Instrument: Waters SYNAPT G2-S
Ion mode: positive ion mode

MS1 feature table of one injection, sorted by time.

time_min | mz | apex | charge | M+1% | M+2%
2.07 | 294.145 | 5.5e3 | 1 | 22 | -
2.07 | 242.139 | 5.0e3 | - | - | -
2.07 | 137.096 | 4.3e3 | - | - | -
2.07 | 118.065 | 4.1e3 | - | - | -
2.07 | 144.045 | 3.3e3 | - | - | -
2.07 | 264.123 | 2.0e3 | - | - | -
2.07 | 224.129 | 1.9e3 | - | - | -
2.07 | 267.120 | 1.9e3 | 1 | 28 | -
2.07 | 236.091 | 1.9e3 | - | - | -
2.07 | 292.121 | 1.8e3 | - | - | -
2.07 | 130.087 | 1.1e3 | - | - | -
2.07 | 229.085 | 1.1e3 | - | - | -
2.07 | 269.137 | 9.7e2 | - | - | -
2.07 | 214.144 | 8.3e2 | - | - | -
2.07 | 451.123 | 8.1e2 | - | - | -
2.07 | 327.158 | 8.0e2 | - | - | -
2.07 | 298.123 | 4.9e2 | - | - | -
2.09 | 194.081 | 6.2e3 | - | - | -
2.09 | 216.063 | 6.0e3 | - | - | -
2.09 | 280.165 | 3.9e3 | - | - | -
2.09 | 163.039 | 2.5e3 | - | - | -
2.09 | 241.104 | 2.4e3 | - | - | -
2.09 | 123.044 | 2.3e3 | - | - | -
2.09 | 266.102 | 1.7e3 | - | - | -
2.09 | 193.086 | 1.7e3 | - | - | -
2.09 | 239.090 | 1.5e3 | - | - | -
2.09 | 107.049 | 1.3e3 | - | - | -
2.09 | 246.114 | 1.2e3 | - | - | -
2.09 | 174.056 | 1.2e3 | - | - | -
2.09 | 346.185 | 1.0e3 | - | - | -
2.09 | 311.160 | 8.7e2 | - | - | -
2.09 | 279.090 | 8.7e2 | - | - | -
2.09 | 293.138 | 4.4e2 | - | - | -
2.11 | 209.117 | 7.2e3 | - | - | -
2.11 | 253.154 | 7.2e3 | - | - | -
2.11 | 243.113 | 7.1e3 | 1 | 18 | -
2.11 | 182.118 | 7.1e3 | - | - | -
2.11 | 149.096 | 6.4e3 | 1 | 10 | -
2.11 | 274.107 | 5.9e3 | - | - | -
2.11 | 265.154 | 5.6e3 | - | - | -
2.11 | 191.107 | 5.5e3 | - | - | -
2.11 | 154.123 | 5.4e3 | - | - | -
2.11 | 353.083 | 4.2e3 | - | - | -
2.11 | 120.081 | 3.4e3 | - | - | -
2.11 | 329.153 | 3.3e3 | - | - | -
2.11 | 227.128 | 2.7e3 | - | - | -
2.11 | 135.044 | 2.6e3 | - | - | -
2.11 | 249.111 | 2.6e3 | - | - | -
2.11 | 288.126 | 2.2e3 | - | - | -
2.11 | 131.086 | 2.1e3 | - | - | -
2.11 | 200.129 | 1.9e3 | - | - | -
2.11 | 148.112 | 1.2e3 | - | - | -
2.11 | 232.063 | 7.5e2 | - | - | -
2.11 | 129.068 | 5.3e2 | - | - | -
2.11 | 261.151 | 5.2e2 | - | - | -
2.11 | 175.075 | 4.7e2 | - | - | -
2.11 | 214.107 | 4.4e2 | - | - | -
2.12 | 440.189 | 8.0e3 | - | - | -
2.12 | 238.144 | 6.9e3 | - | - | -
2.12 | 163.112 | 5.7e3 | - | - | -
2.12 | 156.066 | 5.4e3 | - | - | -
2.12 | 331.136 | 4.7e3 | - | - | -
2.12 | 248.090 | 4.5e3 | - | - | -
2.12 | 167.106 | 4.3e3 | - | - | -
2.12 | 150.092 | 3.8e3 | - | - | -
2.12 | 223.144 | 3.5e3 | - | - | -
2.12 | 219.102 | 3.3e3 | - | - | -
2.12 | 197.117 | 2.8e3 | - | - | -
2.12 | 162.091 | 2.7e3 | - | - | -
2.12 | 121.101 | 2.6e3 | - | - | -
2.12 | 127.112 | 2.3e3 | - | - | -
2.12 | 289.070 | 2.1e3 | - | - | -
2.12 | 110.060 | 1.9e3 | - | - | -
2.12 | 135.117 | 1.7e3 | - | - | -
2.12 | 145.101 | 1.7e3 | - | - | -
2.12 | 122.060 | 1.5e3 | - | - | -
2.12 | 189.092 | 1.3e3 | - | - | -
2.12 | 192.139 | 1.2e3 | - | - | -
2.12 | 237.112 | 9.7e2 | - | - | -
2.12 | 145.050 | 9.2e2 | - | - | -
2.12 | 283.166 | 8.5e2 | - | - | -
2.12 | 427.195 | 7.9e2 | - | - | -
2.14 | 234.149 | 7.5e3 | - | - | -
2.14 | 202.097 | 6.8e3 | - | - | -
2.14 | 211.144 | 3.8e3 | - | - | -
2.14 | 225.159 | 3.7e3 | - | - | -
2.14 | 332.206 | 3.1e3 | - | - | -
2.14 | 279.170 | 2.1e3 | - | - | -
2.14 | 209.154 | 2.1e3 | - | - | -
2.14 | 168.103 | 2.0e3 | - | - | -
2.14 | 233.119 | 1.6e3 | - | - | -
2.14 | 143.085 | 7.8e2 | - | - | -
2.14 | 276.127 | 6.3e2 | - | - | -
2.14 | 250.109 | 5.7e2 | - | - | -
2.14 | 169.122 | 5.3e2 | - | - | -
2.14 | 249.148 | 5.0e2 | - | - | -
2.14 | 385.184 | 5.0e2 | - | - | -
2.14 | 231.101 | 4.9e2 | - | - | -
2.16 | 423.197 | 3.5e3 | - | - | -
2.16 | 195.101 | 2.9e3 | - | - | -
2.16 | 213.112 | 2.8e3 | - | - | -
2.16 | 144.081 | 2.2e3 | - | - | -
2.16 | 139.075 | 1.4e3 | - | - | -
2.16 | 205.122 | 1.1e3 | - | - | -
2.16 | 168.080 | 1.1e3 | - | - | -
2.16 | 155.072 | 8.9e2 | - | - | -
2.16 | 309.131 | 8.7e2 | - | - | -
2.16 | 230.066 | 6.5e2 | - | - | -
2.16 | 211.108 | 5.9e2 | - | - | -
2.16 | 399.166 | 5.4e2 | - | - | -
2.16 | 260.131 | 5.3e2 | - | - | -
2.16 | 115.055 | 4.6e2 | - | - | -
2.16 | 241.144 | 4.4e2 | - | - | -
2.19 | 592.297 | 8.3e3 | 1 | 35 | 7
2.19 | 147.044 | 5.5e3 | - | - | -
2.19 | 287.091 | 3.6e3 | - | - | -
2.19 | 147.117 | 2.8e3 | - | - | -
2.19 | 347.133 | 7.1e2 | - | - | -
2.19 | 426.177 | 7.0e2 | - | - | -
2.19 | 159.117 | 6.8e2 | - | - | -
2.19 | 278.102 | 6.7e2 | - | - | -
2.19 | 112.076 | 4.9e2 | - | - | -
2.20 | 239.139 | 9.2e3 | - | - | -
2.20 | 192.102 | 6.9e3 | - | - | -
2.20 | 196.094 | 5.5e3 | - | - | -
2.20 | 279.133 | 5.3e3 | - | - | -
2.20 | 245.095 | 3.1e3 | - | - | -
2.20 | 291.101 | 2.9e3 | - | - | -
2.20 | 344.206 | 2.7e3 | - | - | -
2.20 | 207.138 | 2.7e3 | - | - | -
2.20 | 123.081 | 2.1e3 | - | - | -
2.20 | 355.172 | 1.4e3 | - | - | -
2.20 | 253.143 | 9.8e2 | - | - | -
2.20 | 401.179 | 8.5e2 | - | - | -
2.20 | 225.148 | 8.4e2 | - | - | -
2.20 | 277.143 | 4.3e2 | - | - | -
2.22 | 198.112 | 8.9e3 | 1 | 13 | -
2.22 | 256.154 | 8.6e3 | - | - | -
2.22 | 109.101 | 8.3e3 | - | - | -
2.22 | 230.138 | 6.9e3 | 1 | 16 | -
2.22 | 155.107 | 4.9e3 | 1 | 14 | 10
2.22 | 387.126 | 4.0e3 | - | - | -
2.22 | 189.112 | 3.5e3 | - | - | -
2.22 | 165.091 | 3.3e3 | 1 | 20 | -
2.22 | 171.101 | 3.2e3 | - | - | -
2.22 | 141.091 | 3.1e3 | - | - | -
2.22 | 134.097 | 2.5e3 | - | - | -
2.22 | 170.118 | 1.6e3 | - | - | -
2.22 | 143.107 | 1.6e3 | - | - | -
2.22 | 327.190 | 1.3e3 | - | - | -
2.22 | 211.095 | 1.3e3 | - | - | -
2.22 | 403.099 | 1.1e3 | - | - | -
2.22 | 209.129 | 1.0e3 | - | - | -
2.22 | 423.162 | 1.0e3 | - | - | -
2.22 | 265.104 | 8.7e2 | - | - | -
2.24 | 440.188 | 6.1e3 | - | - | -
2.24 | 156.066 | 4.1e3 | - | - | -
2.24 | 133.101 | 4.0e3 | - | - | -
2.24 | 193.123 | 2.6e3 | - | - | -
2.24 | 211.133 | 2.1e3 | - | - | -
2.24 | 189.999 | 1.8e3 | - | - | -
2.24 | 297.167 | 1.6e3 | - | - | -
2.24 | 175.112 | 1.6e3 | - | - | -
2.24 | 684.213 | 1.6e3 | - | - | -
2.24 | 119.086 | 1.5e3 | - | - | -
2.24 | 236.004 | 1.3e3 | - | - | -
2.24 | 194.081 | 1.3e3 | - | - | -
2.24 | 251.126 | 1.3e3 | - | - | -
2.24 | 161.096 | 1.2e3 | - | - | -
2.24 | 181.050 | 9.1e2 | - | - | -
2.24 | 191.070 | 5.4e2 | - | - | -
2.24 | 222.113 | 4.9e2 | - | - | -
2.24 | 145.065 | 4.3e2 | - | - | -
2.24 | 152.071 | 4.2e2 | - | - | -
2.25 | 250.144 | 5.3e3 | - | - | -
2.25 | 373.147 | 4.4e3 | - | - | -
2.25 | 176.107 | 3.2e3 | - | - | -
2.25 | 160.076 | 3.0e3 | - | - | -
2.25 | 152.107 | 2.4e3 | - | - | -
2.25 | 307.115 | 2.1e3 | - | - | -
2.25 | 223.095 | 2.0e3 | - | - | -
2.25 | 365.116 | 1.8e3 | - | - | -
2.25 | 463.254 | 1.7e3 | 1 | 29 | -
2.25 | 344.152 | 1.6e3 | - | - | -
2.25 | 204.102 | 1.5e3 | - | - | -
2.25 | 290.142 | 1.3e3 | - | - | -
2.25 | 254.138 | 9.9e2 | - | - | -
2.25 | 230.120 | 9.0e2 | - | - | -
2.25 | 221.154 | 8.4e2 | - | - | -
2.25 | 417.153 | 8.3e2 | - | - | -
2.25 | 205.086 | 7.6e2 | - | - | -
2.25 | 323.160 | 5.1e2 | - | - | -
2.27 | 109.065 | 7.9e3 | - | - | -
2.27 | 197.117 | 2.7e3 | - | - | -
2.27 | 153.090 | 2.5e3 | - | - | -
2.27 | 164.038 | 2.5e3 | - | - | -
2.27 | 118.066 | 2.3e3 | - | - | -
2.27 | 148.040 | 1.2e3 | - | - | -
2.27 | 227.163 | 9.4e2 | - | - | -
2.27 | 252.159 | 6.6e2 | - | - | -
